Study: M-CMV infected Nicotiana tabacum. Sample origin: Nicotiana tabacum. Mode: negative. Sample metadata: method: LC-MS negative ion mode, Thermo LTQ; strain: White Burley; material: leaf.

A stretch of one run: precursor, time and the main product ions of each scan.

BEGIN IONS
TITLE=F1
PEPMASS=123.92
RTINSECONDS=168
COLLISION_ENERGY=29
59.91 1
61.82 100
78.80 10
79.63 68
91.78 3
94.89 1
103.80 2
104.89 6
105.93 2
120.97 1
123.88 30
END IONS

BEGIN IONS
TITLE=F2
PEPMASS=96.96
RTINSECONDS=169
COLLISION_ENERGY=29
52.64 3
96.62 100
END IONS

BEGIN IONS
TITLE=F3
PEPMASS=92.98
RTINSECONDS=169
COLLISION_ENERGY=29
72.89 1
90.04 1
92.71 100
END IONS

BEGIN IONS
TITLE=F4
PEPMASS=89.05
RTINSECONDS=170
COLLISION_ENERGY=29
88.72 100
END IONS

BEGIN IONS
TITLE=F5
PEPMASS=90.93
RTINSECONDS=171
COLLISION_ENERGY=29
60.01 1
70.93 1
75.89 1
90.66 100
END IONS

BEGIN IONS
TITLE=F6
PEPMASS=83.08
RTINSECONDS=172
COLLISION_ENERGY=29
82.77 100
END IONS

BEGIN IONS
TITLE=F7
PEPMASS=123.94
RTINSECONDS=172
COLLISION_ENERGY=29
61.71 100
79.55 84
80.80 2
90.91 3
91.71 3
103.90 3
104.83 5
105.87 2
123.77 29
END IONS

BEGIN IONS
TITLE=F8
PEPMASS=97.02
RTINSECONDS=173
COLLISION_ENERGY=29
52.72 4
96.64 100
END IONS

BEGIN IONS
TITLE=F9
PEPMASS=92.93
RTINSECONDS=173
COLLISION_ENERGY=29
60.91 1
72.97 1
92.74 100
END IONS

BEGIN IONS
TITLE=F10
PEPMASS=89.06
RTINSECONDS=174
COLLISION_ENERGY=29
87.74 7
88.67 100
END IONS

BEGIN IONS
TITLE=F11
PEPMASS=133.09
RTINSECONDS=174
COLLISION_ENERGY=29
100.91 1
114.77 10
132.92 100
END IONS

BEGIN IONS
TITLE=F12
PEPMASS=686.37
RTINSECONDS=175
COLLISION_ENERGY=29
610.45 6
611.49 2
654.37 100
655.35 25
658.36 1
END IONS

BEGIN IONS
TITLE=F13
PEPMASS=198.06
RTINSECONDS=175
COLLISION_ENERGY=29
71.79 1
180.96 100
197.88 5
END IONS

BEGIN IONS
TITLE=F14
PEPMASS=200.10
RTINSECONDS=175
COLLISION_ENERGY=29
71.77 3
181.92 31
182.95 100
183.92 5
199.98 2
END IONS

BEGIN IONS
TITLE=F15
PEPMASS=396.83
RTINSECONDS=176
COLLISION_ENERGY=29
181.07 2
197.82 100
END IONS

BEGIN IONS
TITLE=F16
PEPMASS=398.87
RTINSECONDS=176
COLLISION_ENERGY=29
180.97 1
198.02 100
198.92 51
199.86 34
END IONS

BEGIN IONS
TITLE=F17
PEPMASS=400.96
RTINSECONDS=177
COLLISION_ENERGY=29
161.04 1
197.97 44
198.88 44
199.84 100
201.01 41
269.04 13
END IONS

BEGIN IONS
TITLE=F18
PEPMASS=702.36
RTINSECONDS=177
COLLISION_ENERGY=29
487.31 32
488.26 7
517.20 3
519.30 46
520.35 9
582.31 4
583.44 2
608.27 6
609.30 2
626.23 72
627.33 24
640.32 5
641.32 2
652.39 3
653.26 1
658.28 5
659.34 2
670.28 100
671.27 29
684.36 35
685.45 11
END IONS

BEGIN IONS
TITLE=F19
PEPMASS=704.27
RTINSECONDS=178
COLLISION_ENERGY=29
487.38 31
488.39 13
489.45 2
517.31 3
519.31 40
520.38 21
521.39 4
582.42 3
583.44 2
608.30 3
609.36 4
626.41 71
627.36 47
628.39 11
640.32 4
641.29 4
642.33 1
652.39 2
653.36 2
658.32 6
659.31 3
670.35 100
671.32 63
672.28 15
684.33 32
685.33 22
686.30 5
END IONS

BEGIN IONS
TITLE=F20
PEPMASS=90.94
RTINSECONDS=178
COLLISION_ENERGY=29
71.92 1
88.96 1
90.79 100
END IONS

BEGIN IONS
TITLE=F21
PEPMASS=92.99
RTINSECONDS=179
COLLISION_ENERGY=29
72.92 1
92.84 100
END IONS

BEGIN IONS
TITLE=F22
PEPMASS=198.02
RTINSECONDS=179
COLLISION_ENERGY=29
71.87 2
180.92 100
181.93 8
197.94 2
END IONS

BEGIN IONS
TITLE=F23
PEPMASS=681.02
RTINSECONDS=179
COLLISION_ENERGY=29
357.23 10
519.03 100
END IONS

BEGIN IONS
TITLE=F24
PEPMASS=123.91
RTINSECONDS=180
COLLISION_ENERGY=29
61.81 100
78.92 7
79.68 64
90.76 1
91.74 2
93.02 1
103.73 4
104.87 11
123.90 35
END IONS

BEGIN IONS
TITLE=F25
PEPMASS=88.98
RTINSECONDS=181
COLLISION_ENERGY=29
74.88 1
88.76 100
END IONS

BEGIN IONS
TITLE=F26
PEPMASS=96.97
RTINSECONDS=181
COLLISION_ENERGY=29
52.69 4
78.89 1
96.73 100
END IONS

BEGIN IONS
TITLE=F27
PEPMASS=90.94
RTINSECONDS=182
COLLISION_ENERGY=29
76.98 1
90.71 100
END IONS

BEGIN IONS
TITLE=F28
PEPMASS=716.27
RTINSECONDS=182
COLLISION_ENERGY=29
608.42 2
652.26 2
684.29 100
685.42 20
END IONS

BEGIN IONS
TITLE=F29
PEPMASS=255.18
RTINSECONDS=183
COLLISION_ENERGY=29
169.86 1
196.89 1
210.76 6
212.05 31
213.11 2
235.99 2
237.21 5
240.04 100
241.12 16
255.06 65
END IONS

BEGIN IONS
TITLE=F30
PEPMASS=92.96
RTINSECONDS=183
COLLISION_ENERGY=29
60.95 1
73.00 1
92.71 100
END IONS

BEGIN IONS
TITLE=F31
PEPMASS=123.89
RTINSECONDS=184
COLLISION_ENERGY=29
59.82 4
61.77 100
78.72 9
79.69 61
90.83 3
91.75 2
92.84 1
104.04 5
104.83 6
106.05 1
123.74 28
END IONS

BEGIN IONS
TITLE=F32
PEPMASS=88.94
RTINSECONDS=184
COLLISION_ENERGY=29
87.78 9
88.69 100
END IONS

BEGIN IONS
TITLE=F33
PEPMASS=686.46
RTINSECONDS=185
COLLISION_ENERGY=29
609.32 8
610.32 5
611.36 1
654.27 100
655.31 26
END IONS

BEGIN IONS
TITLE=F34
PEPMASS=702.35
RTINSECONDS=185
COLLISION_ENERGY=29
487.35 31
488.34 3
517.27 3
519.29 28
520.33 4
582.34 3
608.38 3
626.33 100
627.39 13
640.26 3
652.44 3
658.25 4
659.32 1
670.30 89
671.27 15
684.39 34
685.48 6
END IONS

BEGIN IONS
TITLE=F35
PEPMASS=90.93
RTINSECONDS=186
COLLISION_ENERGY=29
89.97 13
90.90 100
END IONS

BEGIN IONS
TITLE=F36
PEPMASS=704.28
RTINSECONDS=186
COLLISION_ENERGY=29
487.31 8
488.33 25
489.41 4
518.26 2
519.31 7
520.39 19
521.49 4
583.42 3
609.39 3
626.56 12
627.31 100
628.31 21
629.32 2
641.24 3
653.43 2
659.30 4
670.53 8
671.29 81
672.28 18
673.24 2
684.74 3
685.44 31
686.31 10
687.47 1
END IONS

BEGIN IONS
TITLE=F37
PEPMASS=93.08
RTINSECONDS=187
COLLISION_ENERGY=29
61.90 1
73.89 1
92.84 100
END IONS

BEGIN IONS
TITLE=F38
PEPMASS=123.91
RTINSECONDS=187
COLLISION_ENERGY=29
59.77 1
61.78 100
79.54 91
90.80 3
91.85 2
92.66 1
104.79 10
105.92 1
123.79 37
END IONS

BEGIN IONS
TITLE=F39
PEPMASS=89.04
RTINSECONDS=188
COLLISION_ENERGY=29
58.97 1
88.78 100
END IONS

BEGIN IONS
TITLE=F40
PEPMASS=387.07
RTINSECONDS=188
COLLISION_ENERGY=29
112.88 3
118.90 6
123.03 1
124.84 2
130.82 3
142.89 11
148.83 1
158.82 6
160.93 100
163.07 2
178.94 49
179.97 1
189.07 2
207.09 46
225.01 45
309.09 2
328.84 2
369.10 5
END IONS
